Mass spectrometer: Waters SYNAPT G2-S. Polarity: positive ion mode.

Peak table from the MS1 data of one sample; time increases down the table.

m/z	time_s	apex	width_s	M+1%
451.286	709	5.5e2	8	-
477.313	709	5.5e2	14	-
577.221	710	3.2e3	7	26
355.228	710	3.0e3	5	-
561.247	710	1.9e3	12	-
936.610	710	1.7e3	10	-
219.171	710	9.5e2	9	-
105.063	710	7.6e2	17	-
832.537	710	7.5e2	7	58
428.379	710	4.9e2	9	-
365.141	712	3.0e4	9	20
163.070	712	3.4e3	9	11
892.581	712	3.3e3	9	54
400.385	712	1.6e3	7	-
377.211	712	1.5e3	9	-
118.059	712	9.7e2	14	-
312.364	712	9.4e2	7	-
393.186	712	9.4e2	7	-
788.511	712	5.4e2	9	-
831.524	712	4.9e2	7	-
381.115	714	8.1e3	9	25
804.523	714	5.3e3	8	16
848.550	714	4.9e3	9	54
325.214	714	3.6e3	8	-
105.027	714	2.3e3	9	-
479.283	714	1.4e3	12	40
869.481	714	8.2e2	8	-
978.435	714	7.9e2	11	-
239.089	714	6.4e2	19	-
326.379	714	6.0e2	8	-
760.492	716	2.1e3	9	-
805.521	716	1.8e3	9	43
962.460	716	8.9e2	11	49
495.259	716	6.2e2	25	38
282.279	716	4.9e2	11	-
309.204	716	4.8e2	9	-
399.257	718	2.1e4	7	-
505.196	718	1.6e4	9	25
489.221	718	1.2e4	11	25
421.241	718	1.1e4	7	20
395.213	718	1.0e4	9	25
437.215	718	7.5e3	7	-
299.163	718	4.2e3	9	-
484.266	718	4.1e3	7	16
225.109	718	1.3e3	11	-
716.464	718	1.2e3	11	-
199.069	718	7.2e2	15	-
672.432	718	6.3e2	9	-
457.302	718	5.4e2	21	-
150.096	718	5.2e2	15	-
335.128	721	6.1e4	9	18
351.103	721	2.4e4	7	18
149.018	721	1.2e4	7	7
313.237	721	3.4e3	7	-
91.047	721	2.1e3	9	-
405.269	721	1.8e3	7	-
177.086	721	1.4e3	9	-
329.211	721	1.2e3	11	-
361.240	723	1.8e3	9	-
269.208	723	1.4e3	11	-
377.215	723	9.7e2	11	-
427.316	723	5.9e2	15	-
388.399	727	3.1e3	6	33
317.116	729	3.1e3	8	-
135.074	729	5.4e2	10	-
301.142	731	2.1e4	8	16
149.018	731	1.3e4	8	10
121.022	731	1.3e3	8	-
163.034	731	1.3e3	8	-
273.184	733	3.1e3	8	22
554.492	733	5.1e2	8	-
191.138	735	1.1e3	13	-
453.793	735	8.5e2	6	-
112.080	735	8.2e2	15	-
252.158	736	1.2e3	4	-
790.584	736	7.8e2	5	41
215.121	736	6.5e2	7	-
255.231	736	5.2e2	13	-
746.556	738	2.6e3	7	42
181.118	738	6.0e2	17	-
702.526	740	4.7e3	6	31
277.214	740	7.3e2	13	-
378.266	740	7.1e2	8	-
214.214	740	6.0e2	4	-
550.449	740	5.1e2	25	-
575.120	742	7.6e3	9	46
658.496	742	6.2e3	8	31
613.077	742	6.0e3	9	22
597.102	742	5.0e3	8	42
592.147	742	4.2e3	8	23
679.427	742	9.1e2	8	-
620.180	742	7.6e2	9	-
570.439	744	5.8e3	9	34
614.467	744	5.7e3	9	48
810.589	744	7.9e2	9	-
597.440	744	7.6e2	9	-
591.366	744	6.8e2	10	-
526.410	747	4.3e3	7	-
766.563	747	1.1e3	11	60
270.101	747	5.9e2	31	-
227.197	749	3.7e3	11	20
722.531	749	1.7e3	9	27
482.380	749	1.6e3	9	32
443.306	749	1.0e3	5	27
503.312	749	7.7e2	7	-
678.503	750	1.4e3	10	49
427.289	750	7.6e2	3	-
634.473	751	1.7e3	8	26
265.252	751	7.1e2	6	-
369.355	751	5.8e2	35	-
590.444	753	1.9e3	6	40
668.641	753	6.7e2	24	-
283.224	754	2.7e3	7	-
546.416	754	1.8e3	8	49
228.229	754	1.8e3	7	-
567.344	754	6.0e2	6	-
368.429	755	4.6e3	7	25
270.278	755	2.4e3	6	-
117.063	755	2.0e3	7	-
327.254	755	1.7e3	7	-
502.386	755	1.4e3	7	37
343.228	755	9.0e2	9	-
315.177	755	6.2e2	7	-
115.048	755	6.1e2	9	-
329.213	755	5.2e2	8	-
551.360	755	5.0e2	8	45
313.215	756	1.3e3	33	20
441.329	756	8.6e2	11	-
291.230	756	6.7e2	17	-
458.357	756	6.6e2	9	-
255.209	756	6.5e2	12	-
485.360	756	5.5e2	8	-
331.226	759	1.7e3	8	-
419.284	759	8.1e2	9	-
463.316	759	5.3e2	5	-
221.150	759	4.9e2	11	-
425.221	760	1.4e3	3	-
375.253	760	8.7e2	10	-
200.141	761	7.1e2	23	-
550.446	761	6.8e2	14	-
414.437	761	6.0e2	5	-
312.326	761	5.3e2	27	-
614.500	761	5.6e2	10	-
669.647	761	5.2e2	13	-
638.629	762	1.3e3	23	38
335.127	762	1.0e3	25	30
820.530	762	5.9e2	5	-
479.287	762	5.8e2	27	-
840.334	762	5.0e2	8	-
708.587	764	1.0e3	29	57
273.220	764	7.5e2	7	-
309.205	766	7.3e3	9	16
686.492	766	5.3e2	9	-
125.076	766	4.9e2	33	-
928.732	768	7.3e2	17	-
126.953	768	6.6e2	41	-
154.111	768	5.6e2	81	-
196.152	768	5.0e2	12	-
99.505	771	8.7e2	38	-
100.503	771	5.1e2	22	-
139.982	773	4.1e3	71	11
111.072	773	1.6e3	11	-
99.962	773	9.3e2	34	-
297.240	775	4.2e3	15	18
113.957	775	2.0e3	55	-
103.949	775	1.2e3	127	-
115.957	775	9.2e2	28	-
338.345	775	5.7e2	49	-
164.077	775	5.1e2	38	-
251.045	777	3.4e3	6	-
228.229	777	1.9e3	8	-
113.064	777	6.5e2	109	-
183.108	777	6.4e2	43	-
180.108	777	5.3e2	19	-
98.954	779	5.9e3	73	-
155.124	779	2.8e3	115	-
90.500	779	7.9e2	37	-
235.167	779	6.4e2	22	-
236.165	779	5.6e2	21	-
102.948	779	5.1e2	39	-
451.182	779	4.9e2	25	-
124.958	781	1.3e3	51	-
556.456	781	1.3e3	13	-
96.954	781	1.2e3	85	-
311.256	781	1.2e3	19	-
122.957	781	1.1e3	61	-
165.986	781	6.8e2	50	-
164.112	781	6.3e2	38	-
672.548	781	6.0e2	17	-
413.297	781	4.9e2	23	-
114.096	785	1.0e3	90	-
227.198	785	8.7e2	34	-
68.042	785	6.8e2	37	-
166.092	785	6.0e2	95	-
152.076	785	5.7e2	98	-
121.057	785	5.2e2	80	-
789.635	785	5.1e2	27	-
195.119	785	4.9e2	15	-
341.270	787	5.0e3	9	16
363.314	787	3.5e3	9	26
